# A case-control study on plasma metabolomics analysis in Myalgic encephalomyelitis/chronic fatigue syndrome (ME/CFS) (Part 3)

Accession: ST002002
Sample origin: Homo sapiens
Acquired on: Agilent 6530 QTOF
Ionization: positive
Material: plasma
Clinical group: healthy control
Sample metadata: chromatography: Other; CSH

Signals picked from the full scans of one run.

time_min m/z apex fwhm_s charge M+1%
5.12 820.585 2.4e4 6 1 53
5.12 1606.116 1.7e4 4 1 105
5.12 816.605 1.6e4 5 - -
5.12 838.513 1.3e4 9 1 51
5.13 924.268 4.2e4 4 1 89
5.15 720.555 1.3e4 4 1 48
5.21 1592.158 6.2e4 5 1 97
5.21 818.602 3.4e4 6 1 53
5.21 429.371 1.4e4 6 - -
5.22 430.379 4.2e4 6 - -
5.22 788.577 1.9e4 5 - -
5.22 1574.146 1.3e4 5 1 96
5.23 784.583 2.5e6 6 1 50
5.23 766.572 3.6e5 5 1 51
5.23 1568.158 1.6e5 5 1 101
5.23 806.566 8.7e4 11 1 51
5.23 1550.146 6.0e4 5 1 88
5.23 431.386 3.6e4 5 1 34
5.23 716.529 2.9e4 4 - -
5.23 748.542 2.9e4 4 1 46
5.23 864.525 1.5e4 10 1 55
5.25 746.569 8.3e4 5 1 50
5.25 1595.172 2.5e4 7 1 49
5.25 1580.157 1.7e4 7 1 76
5.25 1576.160 1.6e4 7 1 85
5.28 796.584 1.0e5 10 1 54
5.28 792.589 7.9e4 7 1 52
5.32 239.224 3.5e4 23 1 18
5.32 640.586 2.7e4 5 1 40
5.33 225.208 1.1e5 22 1 16
5.34 768.589 3.6e5 6 1 51
5.34 742.573 1.9e5 6 1 50
5.34 211.193 1.3e5 23 1 14
5.34 425.197 1.8e4 12 1 18
5.36 439.212 1.3e4 10 - -
5.37 766.558 1.6e4 4 - -
5.38 366.263 3.0e4 25 1 26
5.39 794.604 3.5e5 6 1 52
5.39 772.584 2.0e5 7 1 47
5.41 724.526 5.7e4 5 1 45
5.41 1628.192 1.5e4 4 1 115
5.42 1578.175 1.4e4 6 1 114
5.43 856.581 2.2e4 6 1 60
5.44 834.600 6.5e5 5 1 54
5.44 731.605 3.5e5 6 1 50
5.44 810.600 3.0e5 7 1 54
5.44 753.583 1.6e4 7 - -
5.44 1668.188 1.5e4 4 1 105
5.44 1644.188 1.4e4 4 1 108
5.45 744.589 2.2e5 5 1 46
5.45 1194.814 6.4e4 4 1 87
5.45 540.533 3.6e4 7 1 36
5.45 1264.891 2.4e4 4 1 91
5.45 750.543 4.5e4 6 - -
5.45 1568.152 1.5e4 4 1 92
5.45 1586.141 1.4e4 4 1 57
5.47 579.534 4.5e5 5 1 43
5.47 751.547 4.7e4 5 1 34
5.47 773.546 4.1e4 3 - -
5.47 820.620 3.7e4 6 1 55
5.47 838.645 3.7e4 5 1 46
5.47 1502.092 2.6e4 4 1 90
5.48 734.569 3.8e5 5 1 47
5.48 780.619 3.9e4 4 1 48
5.48 478.388 3.8e4 24 - -
5.48 492.419 1.5e4 3 1 44
5.48 1485.108 1.3e4 4 1 77
5.49 770.603 9.7e4 6 1 46
5.49 756.555 1.3e4 5 - -
5.50 1504.150 1.4e4 3 1 90
5.51 1494.141 4.1e4 3 1 93
5.51 1511.121 2.7e4 3 1 77
5.51 1530.172 2.0e4 4 1 86
5.51 1533.124 1.4e4 4 1 97
5.52 757.620 1.2e5 6 1 58
5.52 818.629 1.3e4 6 1 69
5.53 798.599 3.8e4 12 - -
5.53 840.528 1.5e4 6 1 48
5.53 1545.157 1.3e4 10 - -
5.54 759.606 2.4e4 6 - -
5.54 1584.131 2.3e4 5 1 100
5.55 1520.159 4.4e5 5 1 94
5.55 782.568 1.7e5 6 - -
5.55 783.583 8.7e4 6 - -
5.55 1542.143 3.9e4 4 1 107
5.56 760.583 5.4e6 6 1 51
5.56 799.602 1.8e4 12 - -
5.58 1570.175 3.8e5 4 1 99
5.58 1592.156 3.2e4 4 1 107
5.60 1546.173 4.8e4 10 - -
5.60 792.558 2.9e4 6 1 53
5.60 1634.147 2.0e4 5 1 97
5.61 810.599 4.3e6 5 1 55
5.61 1620.190 2.7e5 4 1 103
5.61 832.581 1.5e5 5 1 55
5.62 836.615 2.1e5 5 1 53
5.62 809.642 5.2e4 4 - -
5.62 1646.202 2.8e4 4 1 103
5.62 1642.170 2.0e4 4 1 98
5.62 1684.160 1.6e4 4 1 104
5.65 998.287 3.1e4 4 - -
5.65 1596.188 1.6e5 7 1 102
5.65 999.287 3.2e4 4 1 90
5.67 610.183 8.4e4 5 1 61
5.67 1547.177 4.7e4 10 1 49
5.67 733.619 1.6e4 6 - -
5.67 818.605 1.3e4 6 1 51
5.70 786.599 7.2e6 6 1 56
5.70 1636.160 4.6e4 5 1 97
5.70 748.584 1.6e4 6 1 50
5.71 1572.191 7.7e5 5 1 100
5.71 808.582 2.7e5 6 1 50
5.71 1594.171 6.3e4 5 1 106
5.71 866.541 2.3e4 8 1 49
5.71 718.542 2.1e4 2 1 39
5.71 522.595 1.6e4 6 1 47
5.71 1201.372 1.6e4 5 2 162
5.71 1697.056 1.3e4 7 1 84
5.72 809.082 1.5e4 5 - -
5.72 788.978 1.5e4 4 - -
5.72 1600.200 1.3e4 10 1 35
5.74 1554.144 2.4e4 3 1 97
5.74 122.055 1.3e4 64 - -
5.76 768.554 1.2e5 5 1 50
5.77 745.617 2.4e4 5 1 50
5.77 770.570 1.8e4 5 - -
5.77 844.651 1.6e4 10 1 67
5.79 719.574 1.7e4 6 - -
5.82 532.438 3.9e4 5 1 43
5.83 602.516 3.7e4 5 1 46
5.83 616.533 1.7e4 5 1 49
5.84 515.412 1.8e4 5 1 37
5.86 624.638 3.3e4 5 1 46
5.86 638.651 1.4e4 5 - -
5.87 836.614 1.1e5 5 1 55
5.87 744.577 8.0e4 6 1 51
5.87 822.634 1.9e4 6 1 51
5.87 537.534 1.6e4 5 - -
5.88 812.615 8.4e5 5 1 50
5.88 794.603 8.2e4 6 1 51
5.88 774.599 6.8e4 6 1 49
5.88 720.589 4.8e4 5 1 52
5.88 1624.220 2.7e4 4 1 106
5.88 834.597 2.6e4 6 1 59
5.88 771.630 1.7e4 6 - -
5.89 776.577 1.9e4 5 - -
5.91 746.604 6.7e4 8 - -
5.93 685.435 2.0e4 5 1 47
5.94 736.541 5.7e4 5 1 54
5.94 747.608 3.3e4 8 1 31
5.94 750.557 1.5e6 5 1 53
5.94 764.574 6.4e5 5 1 54
5.94 663.453 4.9e5 5 1 48
5.94 707.490 9.3e4 5 1 56
5.94 778.588 7.8e4 5 1 58
5.94 1342.923 4.9e4 4 1 91
5.94 680.480 3.9e4 5 1 55
5.94 668.617 2.9e4 6 - -
5.94 1325.897 1.5e4 4 1 88
5.94 723.527 1.5e4 5 - -
5.95 1214.979 1.5e4 3 1 91
5.99 534.523 7.6e4 5 1 40
5.99 574.515 2.0e4 5 1 40
5.99 552.534 2.0e5 5 1 40
5.99 639.638 5.9e4 5 1 47
5.99 596.571 4.7e4 5 1 40
5.99 653.654 2.8e4 4 1 51
6.00 770.603 3.4e4 8 1 51
6.01 796.620 1.1e5 7 1 54
6.01 186.057 6.6e4 262 - -
6.04 822.636 2.7e4 8 1 59
6.04 800.616 1.7e4 7 1 51
6.09 838.631 8.9e4 6 1 62
6.09 753.562 4.2e4 6 1 26
6.10 759.637 2.8e5 6 1 49
6.10 772.620 5.5e4 7 1 48
6.10 848.653 2.1e4 6 1 61
6.10 781.618 1.3e4 7 1 61
6.15 762.602 7.7e4 6 1 46
6.18 1072.305 2.3e4 4 1 105
6.18 814.667 1.3e4 3 - -
6.18 833.650 1.6e4 6 1 54
6.19 811.667 3.2e5 6 1 54
6.20 785.652 3.1e5 7 1 53
6.20 568.565 2.0e4 6 1 35
6.20 728.558 1.6e4 6 1 52
6.20 807.634 1.6e4 6 1 60
6.21 788.615 8.8e5 6 1 50
6.21 810.599 3.1e4 6 - -
6.22 1576.222 4.6e4 4 1 93
6.23 684.203 1.1e5 5 1 65
6.23 846.667 1.6e4 7 1 61
6.28 814.631 7.8e4 7 1 52
6.28 660.555 1.3e4 5 1 57
6.31 816.638 1.3e4 8 - -
6.32 720.552 9.0e4 6 1 44
6.32 764.574 1.3e4 47 - -
6.37 550.628 9.3e4 6 1 41
6.37 694.633 1.7e4 8 1 57
6.37 680.617 1.4e4 6 1 51
6.38 610.541 2.9e4 5 1 51
6.45 663.565 2.1e4 6 1 48
6.46 636.555 7.0e4 5 1 49
6.46 773.651 6.5e4 6 1 51
6.46 720.647 3.2e4 6 1 49
6.46 706.633 2.1e4 5 1 50
6.46 641.511 1.6e4 5 - -
6.54 799.668 8.1e4 7 1 54
6.56 652.670 4.3e4 5 1 47
6.56 666.683 2.1e4 5 1 49
6.57 565.565 2.1e4 6 1 43
6.61 439.212 2.9e4 27 - -
6.66 425.196 3.3e4 27 - -
6.66 850.668 2.1e4 9 1 60
6.68 824.652 1.8e4 7 1 62
6.69 1147.322 2.0e4 5 1 103
6.69 1146.324 1.7e4 5 - -
6.74 813.684 4.8e5 6 1 53
6.74 876.684 3.2e4 5 1 69
6.74 835.666 2.3e4 6 1 51
6.79 787.669 4.4e5 7 1 53
6.79 548.503 1.4e5 5 1 43
6.79 632.596 3.9e4 6 1 45
6.79 618.581 2.8e4 7 1 50
6.79 809.651 2.2e4 7 1 59
6.79 790.665 1.9e4 7 - -
6.81 575.514 2.6e4 7 1 49
6.86 758.221 8.1e4 5 1 68
6.86 816.669 1.6e4 5 - -
6.92 682.633 2.0e4 6 1 51
6.93 612.555 3.4e4 5 1 44
6.93 696.648 3.1e4 6 1 49
6.95 639.572 3.2e4 8 1 32
6.99 638.572 6.5e4 6 - -
6.99 722.664 3.6e4 5 1 53
6.99 708.649 2.3e4 6 1 49
7.00 665.582 1.7e4 6 1 52
7.00 643.526 1.3e4 6 1 48
7.02 122.059 1.3e4 65 - -
7.12 801.683 1.4e5 6 1 53
7.17 1220.341 1.5e4 5 1 105
7.27 680.700 1.6e4 5 - -
7.28 878.698 2.2e4 7 1 62
7.44 832.239 4.6e4 5 1 84
7.46 815.699 2.8e5 7 1 54
7.46 837.682 1.3e4 7 1 57
7.49 536.436 4.0e4 6 1 44
7.56 648.461 2.1e4 5 - -
7.59 647.458 4.8e4 6 - -
7.63 1295.359 1.4e4 5 1 112
7.64 648.627 1.6e4 6 - -
7.68 622.612 2.5e4 6 1 48
7.96 906.258 3.6e4 5 1 88
8.02 636.627 1.8e4 7 1 56
8.05 122.058 1.3e4 4 - -
8.09 439.212 3.6e4 171 - -
8.33 650.643 6.1e4 6 1 51
8.33 632.632 2.1e4 6 1 56
8.37 536.436 4.9e4 7 1 47
8.43 980.276 2.7e4 5 1 92
8.53 213.190 8.2e4 249 - -
8.59 425.196 4.2e4 136 - -
8.74 227.205 7.6e4 199 1 16
8.89 1054.295 2.1e4 5 - -
8.90 1055.296 2.4e4 5 1 92
8.93 212.196 3.1e4 200 - -
9.04 241.221 2.9e4 196 - -
9.17 816.707 1.4e4 8 1 66
9.26 1128.313 1.9e4 6 - -
9.29 1129.314 2.0e4 5 1 102
9.31 842.722 1.5e4 16 - -
9.33 253.239 1.6e4 201 - -
9.40 225.208 2.2e5 199 1 15
9.40 211.193 2.2e5 249 - -
9.40 239.224 8.2e4 197 - -
9.41 880.717 2.4e4 6 1 65
9.46 945.771 1.4e4 8 1 41
9.49 944.768 2.0e4 7 - -
9.50 868.737 3.1e4 16 1 54
9.55 792.706 2.7e4 8 1 58
9.58 902.815 1.9e4 7 1 65
9.58 889.804 1.9e4 6 - -
9.59 818.723 7.1e4 6 1 63
9.61 240.227 1.4e4 195 - -
9.61 888.800 3.1e4 6 - -
9.62 894.753 3.1e4 25 1 68
9.66 1202.333 1.4e4 6 1 112
9.67 844.739 1.1e5 9 1 63
9.67 914.816 4.3e4 10 1 69
9.67 928.831 2.6e4 9 1 67
9.75 870.754 1.8e5 13 1 63
9.75 940.832 7.4e4 13 1 68
9.75 688.602 5.3e4 6 1 55
9.75 954.847 3.6e4 15 1 72
9.75 369.351 2.4e4 6 1 30
9.75 772.696 1.9e4 6 1 62
9.75 875.711 1.6e4 15 1 77
9.75 758.680 1.4e4 6 1 66
9.82 920.769 5.0e4 8 1 74
9.82 990.847 1.4e4 8 1 73
9.85 946.784 3.8e4 7 1 76
9.90 798.711 2.2e4 6 1 64
9.90 714.617 8.1e4 6 1 58
9.90 858.753 1.9e4 8 1 72
9.90 784.695 1.8e4 5 1 57
9.93 719.573 1.3e4 6 1 49
9.99 748.696 1.8e4 6 1 58
10.00 794.722 5.9e4 6 1 59
10.00 966.846 5.5e4 7 1 69
10.00 992.861 4.5e4 6 1 70
10.00 864.799 2.9e4 6 1 65
10.00 980.862 2.7e4 7 1 69
10.00 734.679 1.4e4 5 1 59
10.00 896.769 2.0e5 7 1 64
10.00 922.784 1.7e5 6 - -
10.00 664.602 7.9e4 6 - -
10.00 901.726 2.2e4 6 - -
10.00 1006.876 1.9e4 6 1 84
10.00 878.813 1.5e4 5 - -
10.00 826.695 1.5e4 6 - -
10.00 669.557 1.4e4 6 1 65
10.01 890.815 8.5e4 7 1 66
10.01 927.742 1.9e4 6 - -
10.03 820.737 2.2e5 7 1 63
10.03 923.787 1.2e5 6 - -
10.03 904.829 3.9e4 7 1 61
10.03 825.693 2.5e4 6 - -
10.04 665.605 4.2e4 6 1 29
10.06 930.846 8.4e4 6 1 63
10.06 888.797 1.8e4 6 1 60
10.07 916.831 2.2e5 6 1 62
10.07 851.709 6.4e4 6 1 61
10.07 902.806 2.5e4 7 1 66
10.09 846.754 7.2e5 7 1 58
10.10 956.862 1.2e5 7 1 64
10.11 914.812 2.4e4 8 1 62
10.12 877.725 1.5e5 6 1 61
10.12 928.827 3.2e4 7 1 65
10.13 872.768 2.2e6 6 1 64
10.13 942.847 3.9e5 7 1 70
10.14 958.868 2.8e4 7 - -
10.15 983.881 2.4e4 12 1 42
10.16 903.743 5.5e4 8 1 67
10.17 898.785 8.0e5 7 1 66
10.17 968.861 1.4e5 8 1 69
10.17 954.843 1.3e4 11 1 66
10.18 690.617 8.4e5 6 1 52
10.18 369.351 6.2e5 6 1 30
10.18 695.573 1.0e5 7 1 56
10.18 982.877 3.4e4 12 - -
10.19 673.590 2.9e4 7 1 59
10.19 948.800 4.4e4 8 1 82
10.21 717.629 1.7e4 7 1 60
10.21 808.738 1.4e4 6 - -
10.22 834.753 4.0e4 6 1 65
10.22 774.710 2.7e4 8 1 69
10.22 760.695 2.3e4 8 1 64
10.22 492.404 2.3e4 51 - -
10.24 904.811 1.9e4 4 - -
10.27 862.775 1.7e4 7 - -
10.30 860.769 8.0e4 7 1 64
10.30 930.844 4.0e4 6 1 70
10.33 716.632 1.3e4 6 - -
10.34 887.787 3.4e4 8 1 43
10.34 640.602 3.7e4 4 1 47
10.34 995.881 3.6e4 8 - -
10.34 1008.893 2.2e4 6 1 76
10.36 886.784 4.9e4 8 - -
10.36 929.759 3.1e4 7 - -
10.36 301.141 1.5e4 254 - -
10.36 380.278 1.4e4 32 1 34
10.37 898.785 4.4e5 6 1 65
10.37 994.878 5.0e4 7 - -
10.37 903.742 4.2e4 5 1 60
10.37 951.816 3.4e4 16 - -
10.37 950.816 3.3e4 16 - -
10.38 924.801 3.2e5 7 1 72
10.38 996.884 1.5e4 8 1 36
10.39 205.085 6.9e4 8 - -
10.39 736.696 2.9e4 7 1 60
10.39 750.711 2.6e4 6 1 61
10.40 369.350 2.1e6 6 1 31
10.40 671.574 3.4e5 6 1 53
10.40 279.158 1.8e5 8 1 22
10.40 391.283 1.3e5 8 1 30
10.40 1320.155 9.7e4 6 1 106
10.40 649.591 3.5e4 6 1 56
10.40 694.636 2.3e4 8 - -
10.40 729.532 1.9e4 6 1 56
10.40 722.680 1.3e4 7 1 60
10.40 670.631 1.3e4 6 - -
10.41 906.845 2.4e4 4 1 62
10.43 666.617 3.8e6 6 1 54
10.43 892.831 8.3e4 7 1 71
10.43 1017.935 6.8e4 6 1 80
10.43 796.739 4.2e4 6 1 56
10.44 822.755 4.4e5 6 1 60
10.44 149.023 6.3e4 8 1 10
10.44 827.710 3.1e4 6 1 53
10.46 853.726 9.7e4 7 1 57
